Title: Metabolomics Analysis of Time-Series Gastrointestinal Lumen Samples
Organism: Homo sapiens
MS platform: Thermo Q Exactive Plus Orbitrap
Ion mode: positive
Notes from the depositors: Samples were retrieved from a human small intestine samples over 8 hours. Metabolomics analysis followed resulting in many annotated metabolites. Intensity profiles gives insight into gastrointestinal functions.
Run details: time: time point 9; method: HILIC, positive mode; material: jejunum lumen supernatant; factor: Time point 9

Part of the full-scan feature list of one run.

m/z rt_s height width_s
72.0810 542 1.8e6 3
214.1486 543 6.8e5 12
122.0968 543 9.3e5 6
144.9826 543 6.7e5 91
349.1115 543 4.7e5 4
372.1887 543 4.7e5 4
510.2208 543 2.3e5 4
527.1599 543 2.0e5 3
388.1824 544 2.4e6 6
394.1709 544 7.1e5 4
343.1245 544 4.0e5 3
325.1138 544 2.8e5 6
85.0287 544 2.3e5 6
439.1436 544 2.1e5 5
707.2237 544 9.3e5 6
237.0912 544 2.8e5 3
455.2260 544 2.1e5 3
288.2039 545 5.9e5 3
205.0828 545 2.8e5 3
83.0606 545 7.1e5 15
90.0916 545 7.0e5 6
139.1234 546 2.0e6 15
101.0793 546 5.2e5 108
198.1774 546 2.1e5 17
293.6824 546 6.4e5 4
214.0304 546 5.3e5 3
586.3576 546 4.7e5 4
509.1491 546 4.3e5 3
275.1359 546 4.3e5 3
442.2785 546 1.9e5 4
297.1179 547 6.8e5 3
581.3056 547 3.1e5 5
569.3241 547 5.0e5 4
77.0388 548 1.7e6 7
142.0042 548 1.9e5 12
356.1940 548 1.8e5 4
475.2161 548 4.3e5 3
497.1982 548 3.9e5 3
249.1088 548 2.8e5 3
223.0755 549 6.7e5 3
256.0914 549 2.2e5 3
177.0875 549 8.0e5 3
245.0578 549 3.5e5 3
72.0811 550 1.7e6 3
60.0448 550 6.0e5 4
367.1222 550 3.2e5 4
151.0970 550 2.0e5 56
102.1280 550 1.5e6 11
358.1620 550 1.4e6 3
218.1141 550 8.3e5 3
248.1248 550 4.9e5 3
240.0963 550 4.5e5 3
72.0810 551 1.9e6 5
260.1978 551 4.8e5 5
291.0695 551 3.8e5 3
509.1491 551 1.2e6 3
484.2527 551 7.1e5 4
83.0606 551 6.6e5 5
88.1123 551 5.8e5 6
506.2348 551 2.6e5 4
95.0494 552 5.6e5 39
90.0916 553 7.5e5 6
214.0308 553 5.1e5 4
214.1448 553 5.0e5 3
206.1528 554 3.6e5 5
204.0986 554 1.0e6 3
226.0803 554 5.0e5 3
249.1089 555 5.5e5 3
122.0968 555 8.6e5 43
207.0982 555 8.2e5 4
229.0805 555 2.9e5 4
231.0991 555 2.5e5 4
571.3217 555 5.1e5 4
286.1645 555 3.4e5 4
239.0144 555 2.1e5 5
552.1922 555 2.0e5 3
75.1000 556 1.1e6 2
205.0827 556 9.0e5 5
214.1445 556 4.4e5 1
179.1290 556 2.8e5 5
357.2506 556 2.0e5 3
274.1882 556 1.1e6 3
88.1123 556 6.4e5 15
535.2891 557 2.3e6 3
356.1939 557 3.1e5 5
72.0810 557 1.8e6 5
234.1094 557 8.5e5 3
248.1248 557 6.9e5 3
255.1460 557 6.4e5 5
256.0913 557 4.6e5 3
227.0647 557 3.0e5 5
497.1491 557 2.1e5 3
270.1076 557 1.9e5 2
90.0916 558 8.2e5 6
163.0718 558 7.6e5 3
327.1286 558 3.3e5 3
187.0718 558 2.9e5 4
368.1552 558 2.2e5 2
185.0540 558 2.2e5 3
319.1410 558 1.9e5 5
305.1464 558 4.4e5 3
246.1821 559 2.3e6 3
346.1732 559 8.8e5 3
85.0286 559 3.9e5 1
77.0387 559 1.7e6 6
175.1446 559 9.8e5 3
522.2045 559 8.8e5 4
204.0986 560 1.1e6 3
550.2359 560 9.6e5 3
276.1198 560 9.4e5 3
127.0393 560 6.6e5 2
325.1139 560 6.3e5 3
97.0287 560 4.5e5 3
802.3443 560 4.2e5 3
349.1727 560 3.0e5 3
145.0500 560 2.7e5 3
342.1404 560 2.3e5 3
223.0757 560 2.3e5 3
118.0655 560 2.3e6 4
139.1234 560 1.7e6 22
253.1303 560 9.8e5 7
371.6913 560 5.7e5 2
562.3111 560 4.1e5 3
641.2345 560 3.3e5 2
214.0364 560 3.3e5 4
74.0942 560 2.3e5 10
343.1248 560 2.2e5 3
74.1082 560 1.9e5 5
277.1040 560 8.1e5 3
83.0606 560 7.1e5 8
214.1486 560 6.0e5 5
344.1396 560 5.0e5 3
214.0297 560 3.8e5 3
190.0829 560 3.6e5 3
212.0653 560 2.6e5 3
281.6594 561 7.2e5 5
347.2301 561 5.0e5 3
209.1292 561 4.5e5 4
75.1003 561 9.3e5 2
299.0858 561 1.9e5 3
294.1128 562 1.8e6 3
365.1065 562 1.6e6 3
360.1512 562 6.1e5 3
388.1826 562 5.7e5 3
181.0281 562 3.9e5 5
316.0948 562 2.2e5 2
119.0534 562 1.9e5 8
338.1834 562 7.4e5 3
91.0584 562 2.6e5 10
470.1874 562 1.8e5 3
448.2053 563 4.0e5 3
225.1239 563 4.3e5 6
505.2269 563 2.8e5 3
89.1076 564 5.4e5 3
462.2196 564 5.4e5 3
434.1880 564 4.9e5 2
235.0934 564 4.6e5 2
446.2736 564 2.7e5 5
253.0861 564 2.6e5 5
455.1175 564 2.0e5 3
90.0916 564 1.0e6 6
102.1280 565 1.5e6 8
214.0325 565 6.5e5 11
256.0913 565 5.4e5 3
204.0986 565 3.5e5 3
226.0802 565 2.5e5 2
234.1093 565 1.7e6 4
262.1043 565 7.7e5 3
284.0864 565 3.3e5 2
500.2841 565 2.9e5 4
163.0718 565 2.1e5 3
111.0920 566 2.4e6 7
77.0388 566 1.6e6 9
310.1771 566 1.4e6 4
503.7526 566 8.7e5 3
114.0917 566 6.5e5 8
295.0968 566 3.5e5 3
420.1887 566 2.6e5 3
116.1073 566 8.9e5 6
305.1464 566 5.8e5 2
436.2415 566 5.0e5 4
327.1286 566 2.7e5 3
312.1676 566 2.0e5 3
198.1774 566 1.9e5 4
275.1359 567 2.2e6 2
550.2357 567 5.8e5 3
280.0971 567 4.5e5 3
214.0362 567 3.3e5 3
325.1138 567 2.4e5 3
561.3257 567 1.9e5 2
85.0286 567 1.9e5 3
297.1178 567 2.8e5 3
365.1065 568 2.3e6 3
397.2387 568 7.9e5 3
360.1511 568 5.7e5 3
388.1824 568 5.2e5 3
276.1199 569 1.1e6 2
298.1020 569 4.8e5 2
766.3703 569 2.1e5 2
221.0775 569 2.1e5 2
